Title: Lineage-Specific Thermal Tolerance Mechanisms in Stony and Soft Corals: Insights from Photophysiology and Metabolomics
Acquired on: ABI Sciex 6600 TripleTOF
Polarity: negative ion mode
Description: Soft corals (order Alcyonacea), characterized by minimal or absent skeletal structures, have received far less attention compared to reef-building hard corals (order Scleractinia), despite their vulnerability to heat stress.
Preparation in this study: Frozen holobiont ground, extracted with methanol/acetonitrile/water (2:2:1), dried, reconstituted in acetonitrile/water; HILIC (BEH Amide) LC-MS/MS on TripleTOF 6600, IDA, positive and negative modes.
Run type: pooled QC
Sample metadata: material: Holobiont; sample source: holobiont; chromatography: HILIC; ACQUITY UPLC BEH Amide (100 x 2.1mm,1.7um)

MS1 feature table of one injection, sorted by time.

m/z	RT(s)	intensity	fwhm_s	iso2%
116.035	197	7.9e5	5	-
466.331	198	1.6e7	4	4
174.044	198	2.3e6	45	-
452.279	198	8.0e5	4	-
143.071	199	7.2e5	3	-
425.375	199	3.5e6	3	-
452.315	199	2.7e6	3	-
671.514	199	1.9e6	3	-
94.005	199	7.6e5	61	-
99.020	200	1.2e7	9	-
82.041	200	5.5e6	3	-
177.041	200	1.8e6	18	-
657.498	201	4.0e6	4	-
195.067	201	1.9e6	6	-
211.995	201	6.6e5	19	-
106.041	201	1.1e7	5	-
411.359	201	1.8e6	3	-
438.299	201	9.1e5	3	-
213.017	202	1.1e6	17	-
653.376	202	8.1e5	4	-
82.041	203	5.7e6	11	-
264.055	203	9.0e5	6	-
147.068	203	7.3e5	83	-
397.344	203	4.2e6	3	-
240.028	204	8.1e6	18	33
129.019	204	3.4e6	10	-
109.041	204	2.9e6	70	-
122.036	205	2.6e6	136	-
119.036	205	1.9e6	118	-
907.570	205	1.4e6	3	-
93.009	207	7.8e6	8	-
87.020	207	7.6e6	68	-
126.971	207	7.3e6	108	-
115.051	207	2.6e6	167	-
309.101	207	1.9e6	5	-
274.093	207	1.2e6	29	-
879.540	207	8.1e5	3	-
112.015	207	4.2e6	30	-
450.336	207	3.1e6	3	-
106.005	207	1.5e6	107	-
86.025	207	1.2e6	188	-
230.024	207	7.0e5	3	-
256.023	208	5.0e6	4	-
258.020	208	1.5e6	3	-
514.245	208	9.3e5	4	-
112.004	208	9.0e5	6	-
236.068	209	3.7e6	5	-
148.052	209	7.3e5	69	-
231.088	209	3.3e6	5	-
263.114	209	1.7e6	5	-
259.013	209	1.1e6	4	-
226.083	209	9.9e5	5	-
190.036	210	4.2e6	4	-
208.000	210	6.8e5	38	-
79.030	211	8.6e6	138	-
105.046	211	2.9e6	82	-
538.204	211	6.8e5	6	-
314.065	211	1.3e6	4	-
653.375	211	1.1e6	3	-
95.025	212	2.4e6	191	-
91.030	213	1.3e7	4	-
106.041	213	1.2e7	9	-
99.020	213	1.1e7	7	-
94.981	213	6.2e6	5	-
673.345	213	2.8e6	3	24
245.078	213	2.1e6	4	-
397.135	213	1.2e6	8	-
212.948	213	1.0e6	4	-
124.999	213	9.0e5	163	-
236.991	213	3.4e6	32	14
332.993	213	1.7e6	3	-
79.957	213	1.6e6	5	-
252.970	213	1.1e6	5	-
156.001	213	1.1e6	5	-
136.991	213	1.0e6	5	-
264.036	213	6.6e5	3	-
122.025	214	1.2e7	4	-
93.009	215	7.3e6	3	-
469.401	215	8.2e5	2	-
168.034	216	1.7e6	3	-
325.108	217	3.2e6	5	-
467.386	217	6.8e5	3	-
82.041	217	6.0e6	7	-
455.386	217	2.7e6	3	-
671.329	217	1.7e6	3	-
415.146	217	1.2e6	4	-
151.026	217	8.5e5	25	-
524.189	217	6.8e5	7	-
93.009	218	7.3e6	3	-
564.368	218	6.4e6	3	-
449.304	218	1.3e6	3	-
465.370	218	8.5e5	3	-
91.030	219	1.3e7	5	-
106.041	219	1.1e7	6	-
117.021	219	2.2e6	157	-
241.119	219	1.8e6	4	-
333.073	219	1.2e6	13	-
161.995	219	7.3e5	74	-
550.352	219	1.3e6	3	-
439.354	220	1.5e6	3	-
